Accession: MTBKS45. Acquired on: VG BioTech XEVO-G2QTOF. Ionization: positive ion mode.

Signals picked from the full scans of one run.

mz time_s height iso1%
171.149 551 3.7e2 -
110.522 551 4.7e2 -
256.915 551 4.5e2 -
131.535 551 3.7e2 -
109.521 551 3.4e2 -
98.513 551 4.5e2 -
90.500 551 4.1e2 -
284.912 552 5.5e2 -
99.515 552 3.3e2 -
91.506 552 7.4e2 -
186.982 552 6.7e2 -
91.502 552 6.0e2 -
128.951 552 3.2e2 -
143.959 552 3.3e2 -
116.075 552 3.8e2 -
141.984 554 5.5e2 -
143.962 554 3.3e2 -
113.965 554 3.1e2 -
91.503 554 5.9e2 -
156.990 554 3.4e2 -
98.513 554 3.3e2 -
284.912 555 5.0e2 -
110.522 555 3.3e2 -
89.507 555 7.4e2 -
154.990 556 3.4e2 -
182.964 556 3.3e2 -
131.534 556 3.5e2 -
171.150 556 3.5e2 -
114.018 557 3.6e2 -
156.993 557 3.3e2 -
243.888 557 3.1e2 -
114.020 557 4.8e2 -
223.989 557 4.0e2 -
140.997 557 5.3e2 -
99.514 557 4.7e2 -
90.501 557 5.8e2 -
128.951 557 3.8e2 -
286.906 558 3.2e2 -
169.980 558 3.3e2 -
141.986 558 6.9e2 -
